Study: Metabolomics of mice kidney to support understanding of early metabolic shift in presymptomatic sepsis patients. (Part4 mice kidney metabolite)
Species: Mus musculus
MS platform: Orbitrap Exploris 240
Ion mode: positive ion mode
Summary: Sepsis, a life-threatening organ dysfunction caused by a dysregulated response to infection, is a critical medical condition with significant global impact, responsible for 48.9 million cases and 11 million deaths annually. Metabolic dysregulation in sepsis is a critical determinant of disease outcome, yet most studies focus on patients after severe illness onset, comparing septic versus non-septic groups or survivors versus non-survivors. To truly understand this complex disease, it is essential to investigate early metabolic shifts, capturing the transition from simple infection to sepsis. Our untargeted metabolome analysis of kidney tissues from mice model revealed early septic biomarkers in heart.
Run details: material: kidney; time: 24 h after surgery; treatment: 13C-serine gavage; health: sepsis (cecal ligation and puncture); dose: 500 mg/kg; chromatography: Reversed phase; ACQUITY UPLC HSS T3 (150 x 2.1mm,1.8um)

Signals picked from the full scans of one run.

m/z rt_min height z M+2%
448.764 6.15 1.7e5 - -
522.303 6.15 1.5e5 - -
387.296 6.16 1.1e6 - -
253.152 6.16 1.0e6 - -
644.337 6.16 1.0e6 - -
336.232 6.16 8.9e5 2 -
405.217 6.16 8.4e5 - -
628.360 6.16 5.1e5 2 -
433.243 6.16 4.7e5 2 -
257.173 6.16 4.3e5 - -
713.841 6.16 3.7e5 2 -
517.915 6.16 3.6e5 3 -
461.334 6.16 3.4e5 - -
478.245 6.16 3.2e5 3 -
130.086 6.16 3.2e5 - -
761.663 6.16 3.1e5 - -
761.413 6.16 2.6e5 - -
283.129 6.16 2.5e5 - -
528.278 6.16 2.5e5 - -
305.022 6.16 2.3e5 - -
72.081 6.16 2.3e5 - -
501.340 6.16 2.3e5 - -
542.294 6.16 2.1e5 - -
546.322 6.16 2.1e5 - -
561.638 6.16 2.0e5 - -
419.245 6.16 1.8e5 - -
396.178 6.16 1.6e5 - -
185.165 6.16 1.5e5 - -
251.137 6.16 1.4e5 - -
554.797 6.17 9.2e5 2 -
368.229 6.17 6.4e5 - -
487.324 6.17 5.4e5 - -
708.077 6.17 5.3e5 3 -
370.200 6.17 5.3e5 3 -
269.147 6.17 4.8e5 - -
312.153 6.17 4.7e5 - -
563.623 6.17 3.5e5 - -
642.025 6.17 3.3e5 - -
531.309 6.17 2.7e5 - -
574.617 6.17 2.5e5 - -
415.747 6.17 1.7e5 - -
400.735 6.17 1.7e5 - -
575.286 6.17 1.5e5 - -
117.055 6.18 1.2e6 - -
497.233 6.18 4.6e5 - -
434.257 6.18 4.2e5 2 -
351.237 6.18 3.5e5 - -
209.138 6.18 3.3e5 - -
457.272 6.18 2.9e5 - -
144.065 6.18 2.8e5 - -
614.124 6.18 1.5e5 - -
439.267 6.20 1.1e6 - -
410.720 6.20 1.1e6 2 -
166.086 6.20 1.0e6 - -
382.227 6.20 8.9e5 2 -
289.116 6.20 7.5e5 - -
259.105 6.20 7.0e5 - -
374.872 6.20 4.5e5 - -
671.374 6.20 4.3e5 - -
329.224 6.20 4.1e5 - -
561.805 6.20 3.0e5 2 -
444.318 6.20 2.9e5 - -
820.436 6.20 2.3e5 - -
615.829 6.20 2.2e5 - -
621.324 6.20 2.1e5 - -
346.180 6.20 2.0e5 - -
120.081 6.20 1.7e5 - -
821.105 6.20 1.4e5 - -
692.918 6.21 1.1e6 2 -
594.846 6.21 1.1e6 2 -
243.134 6.21 5.0e5 - -
637.042 6.21 4.8e5 - -
402.235 6.21 4.6e5 - -
393.727 6.21 4.3e5 - -
546.180 6.21 4.0e5 - -
605.837 6.21 3.3e5 - -
171.114 6.21 3.1e5 - -
693.831 6.21 2.7e5 - -
636.873 6.21 2.4e5 3 -
526.308 6.21 2.4e5 - -
546.036 6.21 2.3e5 - -
764.247 6.21 1.9e5 - -
641.546 6.21 1.7e5 - -
545.893 6.21 1.6e5 - -
407.266 6.21 1.6e5 - -
612.351 6.21 1.5e5 - -
569.312 6.22 1.2e6 2 -
300.700 6.22 1.1e6 - -
472.325 6.22 8.7e5 - -
584.377 6.22 6.5e5 - -
339.164 6.22 5.9e5 - -
292.692 6.22 5.9e5 - -
265.122 6.22 5.2e5 - -
445.511 6.22 4.7e5 - -
135.102 6.22 4.1e5 - -
445.261 6.22 3.8e5 - -
317.182 6.22 3.7e5 - -
472.240 6.22 3.6e5 - -
580.334 6.22 3.6e5 2 -
462.890 6.22 3.5e5 - -
389.239 6.22 3.2e5 - -
373.245 6.22 2.5e5 - -
371.229 6.22 2.3e5 - -
73.065 6.22 2.3e5 - -
621.767 6.22 1.9e5 - -
345.213 6.22 1.8e5 - -
391.237 6.22 1.7e5 - -
611.316 6.22 1.4e5 - -
509.794 6.23 8.9e5 2 -
486.051 6.23 6.6e5 - -
485.269 6.23 6.4e5 2 -
485.800 6.23 6.3e5 - -
632.859 6.23 4.8e5 - -
456.269 6.23 4.4e5 2 -
843.141 6.23 4.3e5 3 -
635.368 6.23 3.7e5 - -
549.986 6.23 3.5e5 3 -
632.608 6.23 3.2e5 2 -
743.432 6.23 2.9e5 - -
233.149 6.23 2.8e5 - -
743.181 6.23 2.5e5 - -
335.218 6.23 2.5e5 - -
374.238 6.23 2.2e5 - -
328.708 6.23 2.2e5 - -
764.645 6.23 1.8e5 - -
639.212 6.23 1.4e5 - -
147.076 6.24 7.0e5 - -
312.153 6.24 6.4e5 - -
304.187 6.24 5.9e5 - -
288.156 6.24 4.7e5 - -
310.137 6.24 4.5e5 - -
576.318 6.24 4.0e5 - -
415.261 6.24 3.9e5 - -
346.138 6.24 3.5e5 - -
729.407 6.24 3.1e5 - -
331.198 6.24 2.8e5 - -
463.764 6.24 2.4e5 - -
655.735 6.24 2.2e5 - -
503.282 6.24 2.2e5 - -
201.123 6.24 2.2e5 - -
772.093 6.24 2.0e5 - -
415.303 6.24 1.4e5 - -
314.208 6.25 1.0e6 - -
324.156 6.25 5.5e5 - -
652.404 6.25 4.9e5 - -
332.182 6.25 3.6e5 - -
576.829 6.25 3.1e5 - -
332.218 6.25 2.8e5 - -
529.651 6.25 2.8e5 3 -
688.404 6.25 2.8e5 - -
343.198 6.25 2.2e5 - -
602.316 6.25 1.8e5 - -
365.181 6.25 1.5e5 - -
600.279 6.25 1.5e5 - -
185.128 6.26 1.4e6 - -
239.137 6.26 7.7e5 - -
530.294 6.26 5.9e5 1 -
540.314 6.26 3.9e5 - -
515.794 6.26 3.6e5 2 -
607.273 6.26 3.6e5 - -
372.186 6.26 3.3e5 - -
579.325 6.26 3.2e5 - -
484.759 6.26 2.5e5 - -
692.742 6.26 2.3e5 3 -
454.571 6.26 1.9e5 - -
366.166 6.26 1.6e5 - -
761.905 6.27 7.4e5 2 -
209.138 6.27 4.9e5 - -
485.641 6.27 4.7e5 - -
432.733 6.27 4.4e5 - -
363.243 6.27 2.3e5 - -
551.637 6.27 2.0e5 3 -
801.078 6.27 1.9e5 3 -
553.281 6.27 1.6e5 - -
281.113 6.29 1.3e6 - -
634.342 6.29 1.2e6 2 -
378.248 6.29 1.0e6 2 -
423.230 6.29 6.7e5 3 -
329.218 6.29 6.4e5 2 -
359.229 6.29 5.4e5 - -
320.164 6.29 4.9e5 - -
729.382 6.29 4.0e5 2 -
581.989 6.29 3.5e5 3 -
502.324 6.29 3.2e5 - -
356.224 6.29 2.7e5 - -
524.265 6.29 2.1e5 - -
357.213 6.29 1.9e5 - -
381.211 6.29 1.8e5 - -
605.038 6.29 1.5e5 - -
606.323 6.30 1.2e6 2 -
625.003 6.30 1.1e6 3 -
483.620 6.30 9.1e5 3 -
500.585 6.30 6.2e5 3 -
570.804 6.30 4.9e5 - -
683.366 6.30 4.7e5 - -
707.714 6.30 4.0e5 3 -
316.187 6.30 3.9e5 - -
624.344 6.30 3.4e5 3 -
750.373 6.30 3.2e5 2 -
641.312 6.30 3.1e5 - -
297.143 6.30 2.2e5 - -
725.429 6.30 2.0e5 - -
548.634 6.30 1.7e5 - -
482.775 6.30 1.6e5 - -
354.165 6.30 1.4e5 - -
358.207 6.31 1.3e6 - -
481.941 6.31 6.9e5 3 -
648.682 6.31 6.6e5 3 -
532.293 6.31 5.1e5 3 -
430.266 6.31 4.8e5 - -
495.756 6.31 4.7e5 - -
539.302 6.31 4.6e5 3 -
386.756 6.31 4.2e5 - -
722.408 6.31 4.2e5 - -
527.355 6.31 4.1e5 - -
492.318 6.31 3.8e5 - -
294.861 6.31 3.5e5 3 -
227.175 6.31 3.4e5 - -
521.298 6.31 3.3e5 - -
341.181 6.31 3.1e5 - -
688.364 6.31 2.8e5 - -
293.150 6.31 2.3e5 - -
732.383 6.31 2.2e5 - -
330.212 6.31 1.7e5 - -
308.161 6.32 1.3e6 - -
324.190 6.32 9.7e5 - -
72.081 6.32 8.8e5 - -
213.160 6.32 8.2e5 - -
687.034 6.32 5.8e5 3 -
490.910 6.32 5.4e5 3 -
546.965 6.32 3.5e5 3 -
409.208 6.32 3.5e5 - -
743.456 6.32 2.8e5 3 -
610.347 6.32 2.7e5 - -
727.063 6.32 2.7e5 - -
169.086 6.32 2.6e5 - -
505.282 6.32 2.0e5 - -
736.364 6.32 1.8e5 - -
721.355 6.32 1.7e5 - -
444.318 6.32 1.6e5 - -
500.356 6.33 1.3e6 1 -
673.039 6.33 1.3e6 3 -
295.165 6.33 8.9e5 - -
239.137 6.33 8.5e5 - -
368.229 6.33 7.7e5 - -
612.845 6.33 7.3e5 2 -
602.658 6.33 5.9e5 - -
642.315 6.33 5.6e5 2 -
359.265 6.33 5.2e5 - -
289.116 6.33 5.0e5 - -
300.192 6.33 4.3e5 - -
264.181 6.33 4.2e5 - -
132.102 6.33 3.7e5 - -
250.681 6.33 3.7e5 - -
596.789 6.33 3.4e5 - -
460.313 6.33 3.1e5 - -
389.239 6.33 2.9e5 - -
603.325 6.33 2.8e5 - -
488.788 6.33 1.8e5 - -
540.363 6.33 1.5e5 - -
531.316 6.33 1.4e5 - -
593.780 6.34 6.9e5 - -
898.830 6.34 4.0e5 - -
353.722 6.34 3.8e5 - -
387.272 6.34 3.7e5 - -
183.102 6.34 3.5e5 - -
898.432 6.34 2.8e5 - -
462.272 6.34 2.6e5 - -
899.030 6.34 2.1e5 - -
393.213 6.34 2.0e5 - -
199.144 6.34 1.4e5 - -
678.340 6.35 8.2e5 2 -
459.941 6.35 5.6e5 3 -
633.678 6.35 4.4e5 3 -
480.768 6.35 4.4e5 - -
292.129 6.35 4.1e5 - -
689.408 6.35 3.0e5 - -
418.265 6.35 2.4e5 - -
450.615 6.35 2.1e5 - -
573.813 6.36 1.4e6 2 -
441.264 6.36 1.3e6 2 -
726.895 6.36 1.2e6 2 -
299.700 6.36 1.0e6 2 -
627.590 6.36 1.0e6 2 -
590.333 6.36 8.8e5 3 -
452.255 6.36 8.4e5 - -
435.264 6.36 7.6e5 2 -
467.734 6.36 5.9e5 - -
503.325 6.36 5.4e5 - -
597.105 6.36 4.6e5 2 -
597.355 6.36 4.5e5 - -
620.375 6.36 4.2e5 - -
474.293 6.36 4.2e5 - -
472.265 6.36 3.8e5 3 -
597.782 6.36 3.5e5 - -
187.108 6.36 3.1e5 - -
795.804 6.36 3.0e5 3 -
401.240 6.36 2.8e5 - -
172.133 6.36 2.8e5 - -
781.894 6.36 2.5e5 - -
737.885 6.36 2.5e5 2 -
613.699 6.36 2.3e5 - -
408.268 6.36 2.2e5 - -
330.202 6.36 2.2e5 - -
450.749 6.36 2.0e5 - -
490.282 6.36 1.9e5 - -
423.223 6.36 1.8e5 - -
689.856 6.36 1.7e5 - -
167.107 6.36 1.5e5 - -
505.321 6.36 1.5e5 - -
565.304 6.37 1.1e6 3 -
617.388 6.37 1.0e6 2 -
627.841 6.37 8.8e5 - -
654.786 6.37 7.3e5 2 -
447.270 6.37 6.4e5 - -
287.137 6.37 6.1e5 - -
319.140 6.37 5.4e5 - -
346.180 6.37 5.4e5 - -
564.987 6.37 5.3e5 - -
604.346 6.37 4.3e5 - -
707.895 6.37 4.2e5 2 -
595.005 6.37 3.8e5 - -
806.913 6.37 3.3e5 - -
822.847 6.37 3.2e5 - -
836.453 6.37 3.2e5 3 -
536.803 6.37 3.1e5 2 -
443.262 6.37 3.0e5 - -
261.127 6.37 2.7e5 - -
373.244 6.37 2.7e5 - -
395.727 6.37 2.5e5 2 -
389.203 6.37 2.4e5 - -
353.224 6.37 2.3e5 - -
780.395 6.37 2.3e5 - -
497.235 6.37 2.1e5 - -
592.315 6.37 1.8e5 - -
329.150 6.39 1.3e6 - -
272.186 6.39 1.3e6 - -
333.156 6.39 7.3e5 - -
617.137 6.39 7.0e5 2 -
507.267 6.39 6.5e5 2 -
628.358 6.39 4.4e5 3 -
253.164 6.39 4.2e5 - -
659.386 6.39 3.5e5 - -
569.658 6.39 3.1e5 3 -
428.287 6.39 3.0e5 - -
388.184 6.39 2.9e5 - -
387.224 6.39 2.9e5 - -
482.740 6.39 2.7e5 - -
102.091 6.39 2.5e5 - -
375.224 6.39 2.3e5 - -
417.234 6.39 1.5e5 - -
366.202 6.40 1.3e6 1 -
634.315 6.40 7.3e5 3 -
393.746 6.40 7.0e5 2 -
532.778 6.40 5.0e5 - -
384.887 6.40 4.2e5 - -
561.768 6.40 4.2e5 - -
486.779 6.40 3.4e5 - -
436.219 6.40 3.3e5 - -
421.281 6.40 3.2e5 - -
449.287 6.40 2.7e5 - -
410.737 6.40 2.6e5 - -
484.723 6.40 2.5e5 2 -
575.316 6.40 1.9e5 - -
379.221 6.41 1.4e6 2 -
120.081 6.41 1.1e6 - -
621.288 6.41 7.3e5 - -
576.827 6.41 7.2e5 2 -
687.337 6.41 3.7e5 - -
756.081 6.41 3.7e5 3 -
567.817 6.41 2.9e5 - -
657.635 6.41 2.5e5 - -
627.319 6.41 2.0e5 - -
636.857 6.41 1.7e5 - -
567.316 6.41 1.5e5 - -
442.765 6.41 1.5e5 - -
848.468 6.41 1.4e5 - -
628.319 6.41 1.4e5 - -
620.892 6.42 8.3e5 - -
306.145 6.42 7.0e5 - -
485.810 6.42 6.8e5 - -
620.641 6.42 6.5e5 2 -
649.341 6.42 4.2e5 - -
512.944 6.42 3.6e5 3 -
701.421 6.42 2.9e5 - -
827.184 6.42 1.8e5 - -
675.360 6.42 1.7e5 - -
336.192 6.42 1.7e5 - -
402.234 6.43 1.0e6 - -
469.811 6.43 7.0e5 - -
464.287 6.43 5.9e5 - -
552.308 6.43 2.6e5 2 -
541.295 6.43 2.0e5 - -
524.598 6.43 1.9e5 - -
620.318 6.43 1.7e5 - -
672.010 6.44 1.2e6 3 -
780.948 6.44 9.1e5 2 -
396.740 6.44 7.0e5 2 -
213.160 6.44 6.5e5 - -
736.076 6.44 6.2e5 3 -
